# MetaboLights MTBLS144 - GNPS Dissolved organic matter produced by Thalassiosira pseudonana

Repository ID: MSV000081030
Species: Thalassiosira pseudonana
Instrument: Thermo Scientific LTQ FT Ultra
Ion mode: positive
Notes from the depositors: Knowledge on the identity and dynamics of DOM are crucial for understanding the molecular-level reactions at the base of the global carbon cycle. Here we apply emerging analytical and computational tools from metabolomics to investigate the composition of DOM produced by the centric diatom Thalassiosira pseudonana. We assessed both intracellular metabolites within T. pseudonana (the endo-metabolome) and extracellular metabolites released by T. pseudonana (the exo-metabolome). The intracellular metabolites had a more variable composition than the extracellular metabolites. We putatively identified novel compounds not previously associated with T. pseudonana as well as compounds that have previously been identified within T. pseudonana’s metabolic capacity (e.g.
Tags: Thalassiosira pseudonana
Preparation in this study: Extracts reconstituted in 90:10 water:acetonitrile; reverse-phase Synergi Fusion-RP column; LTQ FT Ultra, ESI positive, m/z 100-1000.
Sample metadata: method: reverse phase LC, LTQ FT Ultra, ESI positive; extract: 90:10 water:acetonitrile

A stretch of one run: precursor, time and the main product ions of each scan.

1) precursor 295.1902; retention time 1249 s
strong (>30%): 221.0465 239.1299
medium (5-30%): 203.0759 249.0793 175.0471 139.1240
weak (<5%): 161.1039 193.1242 195.1420 85.0727 267.1443 179.0420 137.1327 259.1947

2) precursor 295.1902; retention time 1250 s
strong (>30%): 221.0856 239.0887
medium (5-30%): 203.0177 249.1249 193.1242
weak (<5%): 139.0821 161.0696 175.1037 195.1220 267.1677 178.9867 85.0415 259.0535 137.1000

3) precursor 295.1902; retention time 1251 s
strong (>30%): 221.0804 239.0900
medium (5-30%): 203.0496 249.1177 193.1213 161.0697 139.1052
weak (<5%): 175.0860 195.1359 267.1852 259.0791 85.0416 179.0752 225.0379

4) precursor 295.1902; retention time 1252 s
strong (>30%): 221.0264 239.0830
medium (5-30%): 203.0061 249.0609 193.1104
weak (<5%): 161.0973 139.1413 175.0189 195.1301 267.1315 179.0316 259.1622 85.0283 137.0824 224.9790

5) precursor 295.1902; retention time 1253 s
strong (>30%): 221.0409 239.0152
medium (5-30%): 203.1192 249.1537 193.0580 161.0662 175.1088 139.0793
weak (<5%): 195.1411 179.1122 267.0325 85.0494 259.1014 137.0702

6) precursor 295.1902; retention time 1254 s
strong (>30%): 221.0799 239.0589
medium (5-30%): 203.1143 249.1390 193.0726
weak (<5%): 175.0708 139.1429 195.0914 267.0936 161.1156 85.0809 179.1047 137.1081 259.0891 225.0727

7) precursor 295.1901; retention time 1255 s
strong (>30%): 221.0908 239.0532
medium (5-30%): 203.0946 249.1236 267.1183 139.0936 193.0943 175.1403
weak (<5%): 161.0440 179.0943 195.1228 85.0646 259.0703 225.0194 137.0642

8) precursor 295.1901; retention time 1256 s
strong (>30%): 221.0410 239.0618
medium (5-30%): 203.0937 249.1090 193.1165 267.1078 161.1199 175.1144
weak (<5%): 139.1447 195.1402 179.0592 259.1437 85.0710 225.0356 137.1222

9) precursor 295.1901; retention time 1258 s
strong (>30%): 221.0810 239.1035
medium (5-30%): 203.0800 249.1125 267.1198 193.1407 139.1014
weak (<5%): 195.1854 175.1475 161.0346 179.0491 224.9752 85.0238 253.8756 259.1168 237.1185 137.1176

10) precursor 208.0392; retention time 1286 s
strong (>30%): 166.9243 165.9489
medium (5-30%): 127.0931 160.9816 165.0433
weak (<5%): 152.9047 176.0464 175.1821 163.0871 151.1865 139.1183

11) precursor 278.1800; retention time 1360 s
strong (>30%): 221.0300
medium (5-30%): 165.0524 222.0646
weak (<5%): 203.0857

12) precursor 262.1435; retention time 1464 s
strong (>30%): 206.0154 202.0784
medium (5-30%): 232.0777 203.1399 146.0173 207.0724 219.0863 220.0179 246.1102
weak (<5%): 160.0144 186.0838 220.9371 233.1396 247.0745 216.2275 204.1965 147.0775
